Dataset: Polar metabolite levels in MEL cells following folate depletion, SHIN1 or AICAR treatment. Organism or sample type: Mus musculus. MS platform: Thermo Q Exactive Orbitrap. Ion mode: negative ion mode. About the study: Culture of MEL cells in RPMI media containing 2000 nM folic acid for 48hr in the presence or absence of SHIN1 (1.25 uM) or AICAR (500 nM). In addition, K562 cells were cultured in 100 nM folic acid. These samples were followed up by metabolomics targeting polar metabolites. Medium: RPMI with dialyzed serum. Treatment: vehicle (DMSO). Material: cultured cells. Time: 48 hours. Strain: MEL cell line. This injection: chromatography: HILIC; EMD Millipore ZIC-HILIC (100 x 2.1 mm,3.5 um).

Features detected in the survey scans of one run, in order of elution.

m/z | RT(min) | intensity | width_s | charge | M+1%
822.725 | 17.99 | 9.0e4 | 7 | - | -
534.814 | 18.01 | 3.8e5 | 13 | - | -
99.008 | 18.01 | 2.1e5 | 10 | - | -
514.818 | 18.01 | 2.1e5 | 11 | - | -
835.376 | 18.01 | 2.0e5 | 10 | - | -
188.946 | 18.01 | 2.0e5 | 30 | - | -
880.695 | 18.01 | 2.0e5 | 10 | - | -
774.730 | 18.01 | 1.9e5 | 13 | - | -
780.235 | 18.01 | 1.5e5 | 11 | - | -
397.859 | 18.01 | 1.4e5 | 27 | - | -
450.841 | 18.01 | 1.1e5 | 27 | - | -
776.728 | 18.01 | 1.0e5 | 11 | - | -
394.860 | 18.01 | 9.1e4 | 16 | - | -
294.881 | 18.01 | 7.2e4 | 13 | - | -
946.667 | 18.04 | 9.3e5 | 14 | 1 | 16
461.836 | 18.04 | 9.2e5 | 13 | - | -
409.356 | 18.04 | 6.2e5 | 13 | - | -
376.370 | 18.04 | 5.0e5 | 10 | - | -
754.734 | 18.04 | 4.5e5 | 11 | - | -
302.890 | 18.04 | 4.3e5 | 14 | - | -
787.719 | 18.04 | 3.8e5 | 10 | - | -
807.715 | 18.04 | 2.8e5 | 13 | - | -
674.270 | 18.04 | 2.7e5 | 14 | - | -
893.684 | 18.04 | 2.7e5 | 7 | 1 | 43
860.699 | 18.04 | 2.5e5 | 9 | - | -
913.681 | 18.04 | 2.2e5 | 7 | - | -
924.682 | 18.04 | 2.2e5 | 11 | - | -
694.090 | 18.04 | 1.9e5 | 7 | - | -
729.411 | 18.04 | 1.9e5 | 9 | - | -
670.762 | 18.04 | 1.7e5 | 11 | - | -
100.989 | 18.04 | 1.5e5 | 14 | - | -
682.257 | 18.04 | 1.5e5 | 7 | - | -
462.338 | 18.04 | 1.5e5 | 10 | - | -
818.714 | 18.04 | 1.4e5 | 6 | - | -
708.757 | 18.04 | 1.2e5 | 9 | - | -
496.827 | 18.04 | 1.1e5 | 13 | - | -
853.213 | 18.04 | 9.0e4 | 7 | - | -
735.238 | 18.04 | 7.6e4 | 6 | - | -
681.755 | 18.06 | 7.7e5 | 10 | 1 | 27
701.751 | 18.06 | 6.3e5 | 10 | 1 | 24
575.789 | 18.06 | 6.0e5 | 9 | 1 | 19
356.374 | 18.06 | 4.5e5 | 14 | - | -
668.764 | 18.06 | 4.1e5 | 13 | - | -
795.707 | 18.06 | 2.3e5 | 10 | - | -
588.299 | 18.06 | 2.1e5 | 10 | 2 | 105
815.703 | 18.06 | 2.0e5 | 7 | 1 | 54
322.886 | 18.06 | 1.9e5 | 7 | - | -
868.688 | 18.06 | 1.6e5 | 7 | - | -
702.253 | 18.06 | 1.3e5 | 9 | 2 | 113
384.357 | 18.06 | 1.3e5 | 9 | - | -
438.865 | 18.06 | 9.8e4 | 10 | - | -
755.236 | 18.06 | 9.7e4 | 7 | - | -
724.732 | 18.06 | 9.5e4 | 7 | - | -
648.767 | 18.08 | 8.0e5 | 9 | 1 | 26
595.784 | 18.08 | 7.7e5 | 9 | 1 | 28
469.823 | 18.08 | 6.5e5 | 9 | - | -
962.641 | 18.08 | 4.9e5 | 9 | - | -
500.824 | 18.08 | 4.8e5 | 13 | - | -
636.758 | 18.08 | 4.4e5 | 10 | - | -
140.939 | 18.08 | 3.7e5 | 7 | - | -
762.721 | 18.08 | 2.8e5 | 7 | - | -
940.658 | 18.08 | 8.2e4 | 6 | - | -
750.712 | 18.11 | 8.1e5 | 9 | - | -
856.677 | 18.11 | 8.0e5 | 9 | - | -
656.754 | 18.11 | 5.6e5 | 7 | 1 | 15
603.771 | 18.11 | 5.0e5 | 9 | 1 | 31
689.742 | 18.11 | 4.9e5 | 9 | 1 | 27
328.888 | 18.11 | 4.4e5 | 14 | - | -
477.811 | 18.11 | 4.3e5 | 9 | 1 | 22
742.722 | 18.11 | 3.7e5 | 7 | 1 | 32
583.775 | 18.11 | 3.6e5 | 9 | - | -
709.738 | 18.11 | 3.6e5 | 9 | 1 | 32
417.343 | 18.11 | 3.5e5 | 9 | - | -
697.729 | 18.11 | 3.1e5 | 7 | 1 | 31
684.739 | 18.11 | 2.8e5 | 9 | - | -
978.615 | 18.11 | 2.4e5 | 9 | - | -
770.707 | 18.11 | 2.3e5 | 6 | - | -
542.801 | 18.11 | 2.2e5 | 11 | - | -
364.361 | 18.11 | 2.0e5 | 10 | - | -
286.896 | 18.11 | 1.6e5 | 17 | - | -
803.693 | 18.11 | 1.6e5 | 9 | - | -
686.739 | 18.11 | 1.3e5 | 10 | - | -
858.678 | 18.11 | 1.2e5 | 7 | - | -
244.892 | 18.11 | 1.0e5 | 11 | - | -
790.704 | 18.11 | 8.5e4 | 10 | - | -
118.957 | 18.13 | 6.1e5 | 7 | - | -
872.650 | 18.13 | 5.0e5 | 9 | - | -
611.760 | 18.13 | 4.1e5 | 9 | 1 | 33
591.762 | 18.13 | 3.5e5 | 9 | - | -
664.741 | 18.13 | 2.8e5 | 7 | 1 | 40
700.713 | 18.13 | 2.1e5 | 10 | - | -
425.330 | 18.13 | 2.0e5 | 10 | - | -
705.716 | 18.13 | 1.9e5 | 7 | - | -
717.725 | 18.13 | 1.8e5 | 9 | - | -
778.696 | 18.13 | 1.7e5 | 6 | - | -
725.711 | 18.13 | 1.5e5 | 6 | - | -
874.650 | 18.13 | 1.5e5 | 7 | - | -
752.712 | 18.13 | 1.0e5 | 10 | - | -
372.348 | 18.13 | 8.3e4 | 9 | - | -
371.846 | 18.16 | 9.2e5 | 9 | 1 | 22
